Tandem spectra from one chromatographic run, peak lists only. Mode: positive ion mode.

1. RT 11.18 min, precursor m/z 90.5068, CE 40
56.9650: 100 | 76.5151: 35 | 67.5099: 21 | 68.8632: 17 | 81.9408: 16 | 55.3657: 15

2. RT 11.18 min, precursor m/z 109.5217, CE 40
87.0041: 100 | 96.0095: 31 | 74.9978: 6 | 72.9372: 6 | 84.0028: 5 | 86.0066: 5 | 77.9987: 4 | 90.9477: 3 | 71.9402: 2

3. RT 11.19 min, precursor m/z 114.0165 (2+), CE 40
71.0291: 100 | 80.0344: 54 | 82.5372: 18 | 59.5213: 12 | 71.5296: 7 | 68.5265: 6 | 91.5424: 5 | 74.0601: 5 | 91.0008: 5 | 80.5352: 4 | 100.0243: 4 | 118.0348: 4 | 90.0006: 3 | 99.0060: 3

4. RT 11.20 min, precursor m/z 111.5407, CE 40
97.0094: 100 | 88.0043: 68 | 98.0077: 38 | 89.0022: 30 | 56.9654: 8 | 106.0155: 7 | 90.0868: 6 | 50.0618: 5

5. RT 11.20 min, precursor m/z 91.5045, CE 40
52.0469: 100

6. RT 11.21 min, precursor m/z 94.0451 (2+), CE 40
71.0292: 100 | 80.0345: 52 | 59.5214: 17 | 68.5267: 14 | 71.5297: 12 | 82.5372: 11 | 80.5349: 10 | 72.0279: 7 | 81.0332: 4 | 100.0241: 4 | 91.5424: 4 | 89.0397: 3 | 50.5162: 3 | 83.0379: 3

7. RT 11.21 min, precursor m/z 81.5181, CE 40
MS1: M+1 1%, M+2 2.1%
54.0343: 100 | 56.9650: 52

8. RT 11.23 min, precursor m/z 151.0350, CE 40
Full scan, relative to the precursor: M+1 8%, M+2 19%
97.0096: 100 | 88.0041: 58 | 115.9640: 25 | 105.0033: 17 | 133.9744: 12 | 106.0147: 11 | 128.0192: 10 | 100.0244: 6 | 87.0040: 5 | 111.0203: 5 | 146.0299: 5 | 91.0543: 4 | 116.9718: 4 | 118.0349: 3

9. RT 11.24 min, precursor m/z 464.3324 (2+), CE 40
89.0599: 100 | 92.0752: 42 | 789.9839: 24 | 399.3275: 21 | 740.5880: 21 | 466.7704: 21 | 418.5064: 20 | 88.1301: 20 | 83.4115: 18 | 396.1526: 18 | 191.2236: 17 | 69.0465: 17 | 66.0925: 17 | 70.4134: 16

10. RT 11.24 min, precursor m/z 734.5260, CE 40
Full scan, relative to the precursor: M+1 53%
89.0595: 100 | 57.0703: 96 | 128.1066: 86 | 55.0547: 61 | 630.8229: 60 | 675.7040: 57 | 101.0600: 54 | 619.9186: 48 | 311.2763: 45

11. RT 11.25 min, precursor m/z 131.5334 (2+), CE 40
97.0095: 100 | 88.0043: 57 | 98.0072: 27 | 99.5120: 23 | 115.9641: 17 | 89.0020: 16 | 133.9748: 15 | 87.0040: 14 | 106.0146: 12 | 108.5174: 12 | 76.5151: 10 | 116.9722: 8 | 85.5206: 7 | 100.5100: 5

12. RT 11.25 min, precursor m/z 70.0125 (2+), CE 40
92.0823: 100 | 113.8728: 59 | 92.1798: 54 | 94.8049: 50

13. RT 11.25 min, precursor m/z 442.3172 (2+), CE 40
89.0599: 100 | 267.1950: 72 | 158.1361: 23 | 267.7038: 22 | 133.0868: 22 | 140.0770: 22 | 163.1277: 20 | 171.6295: 20 | 199.3552: 20 | 293.5242: 19 | 139.6465: 19 | 301.1688: 19

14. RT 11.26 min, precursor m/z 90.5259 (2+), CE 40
56.9650: 100 | 67.5104: 73 | 104.2068: 68 | 61.9259: 68 | 65.3456: 62 | 103.3735: 62 | 69.4148: 58 | 69.3678: 56

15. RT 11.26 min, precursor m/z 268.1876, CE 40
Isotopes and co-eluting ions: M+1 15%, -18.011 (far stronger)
268.1875: 100 | 250.1778: 51 | 106.0318: 8 | 61.9189: 8

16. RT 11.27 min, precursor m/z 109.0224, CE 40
87.0040: 100 | 96.0094: 25 | 86.0065: 13 | 74.9977: 13 | 84.0029: 8 | 77.9988: 6 | 72.9372: 5 | 71.9405: 5 | 90.9480: 4 | 98.0138: 4

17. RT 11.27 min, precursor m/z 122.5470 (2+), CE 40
88.0231: 100 | 79.0179: 88 | 56.9651: 87 | 67.5100: 43 | 76.5152: 38 | 58.5048: 12 | 97.0285: 8 | 70.0126: 8 | 90.5259: 7 | 99.5310: 6 | 85.5206: 5 | 88.5251: 4 | 79.5198: 4

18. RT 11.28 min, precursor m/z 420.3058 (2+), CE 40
89.0596: 100 | 59.0494: 89 | 647.7554: 27 | 378.4743: 26 | 200.2614: 23 | 211.5577: 23 | 82.0980: 23 | 352.1632: 22 | 153.7000: 19 | 155.8439: 19

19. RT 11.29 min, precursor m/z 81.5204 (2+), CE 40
54.0343: 100 | 56.9652: 49 | 62.7994: 29 | 66.2282: 23

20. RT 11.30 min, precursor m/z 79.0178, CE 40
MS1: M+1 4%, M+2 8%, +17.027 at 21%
52.0186: 100 | 60.0447: 96 | 50.8725: 24 | 53.2313: 24 | 58.0862: 23

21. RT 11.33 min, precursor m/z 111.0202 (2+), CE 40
87.0040: 100 | 97.0095: 93 | 88.0044: 48 | 115.9637: 38 | 113.9637: 31 | 96.0095: 23 | 98.0076: 19 | 85.5206: 16 | 131.9742: 15 | 76.5153: 11 | 106.0150: 10 | 88.0233: 9 | 116.9718: 8 | 133.9745: 8

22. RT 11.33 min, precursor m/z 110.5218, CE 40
87.0040: 100 | 97.0096: 52 | 88.0042: 30 | 96.0094: 28 | 72.9372: 9 | 106.0146: 5 | 74.9976: 3 | 56.9652: 3 | 71.9405: 2 | 67.0090: 2

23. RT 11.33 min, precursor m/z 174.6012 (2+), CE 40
151.5865: 100 | 145.5857: 83 | 151.9402: 82 | 136.5807: 77 | 84.9600: 61 | 160.5907: 53 | 118.5695: 49 | 61.0461: 44 | 52.8309: 42 | 145.3038: 42 | 296.3300: 41 | 78.9401: 39 | 60.1326: 39 | 52.4915: 37

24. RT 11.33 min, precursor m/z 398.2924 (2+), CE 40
59.0494: 100 | 191.9368: 50 | 89.0596: 48 | 126.0996: 48 | 169.2400: 44 | 57.0700: 43 | 373.8654: 42 | 85.1376: 41 | 71.8986: 41 | 180.6919: 40 | 110.2240: 38

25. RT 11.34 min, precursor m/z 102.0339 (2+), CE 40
60.0447: 100 | 56.9651: 87 | 76.5152: 50 | 67.5101: 40 | 88.0231: 39 | 79.0179: 24 | 59.0606: 16 | 61.0397: 15 | 58.5048: 11 | 97.0283: 4 | 85.5204: 3 | 61.0482: 3 | 70.0124: 3 | 67.0062: 2

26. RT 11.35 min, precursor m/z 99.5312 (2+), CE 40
83.0126: 100 | 147.5044: 95 | 133.1647: 92 | 197.4832: 92 | 83.5796: 88 | 91.5712: 85

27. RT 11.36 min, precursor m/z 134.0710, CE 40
99.0060: 100 | 90.0008: 51 | 134.0708: 42 | 100.0057: 42 | 98.0072: 25 | 91.0007: 20 | 119.9572: 18 | 108.0115: 15 | 89.0018: 14 | 92.0760: 13 | 120.9654: 8 | 121.9567: 8 | 117.9595: 7 | 101.0110: 5

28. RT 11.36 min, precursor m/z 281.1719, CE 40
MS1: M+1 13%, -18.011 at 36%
78.6178: 100 | 83.9381: 89 | 58.1291: 85 | 76.4114: 82 | 86.5956: 81 | 73.5148: 77 | 101.2409: 77 | 127.2505: 77 | 78.3154: 77 | 113.0599: 76

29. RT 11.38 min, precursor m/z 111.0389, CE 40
97.0095: 100 | 87.0040: 92 | 88.0043: 59 | 96.0095: 31 | 98.0072: 17 | 106.0149: 11 | 56.9652: 9 | 72.9372: 9 | 89.0021: 9 | 88.0232: 8 | 60.0445: 5

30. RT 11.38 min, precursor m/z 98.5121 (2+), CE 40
57.0450: 100 | 72.0445: 35 | 56.0498: 34 | 57.0532: 33 | 56.9649: 21 | 81.0449: 15 | 67.6937: 9 | 139.8017: 9 | 96.4080: 9 | 73.3692: 8 | 74.5522: 7

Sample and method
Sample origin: Canis lupus familiaris
Instrument: Thermo Q Exactive Orbitrap
Run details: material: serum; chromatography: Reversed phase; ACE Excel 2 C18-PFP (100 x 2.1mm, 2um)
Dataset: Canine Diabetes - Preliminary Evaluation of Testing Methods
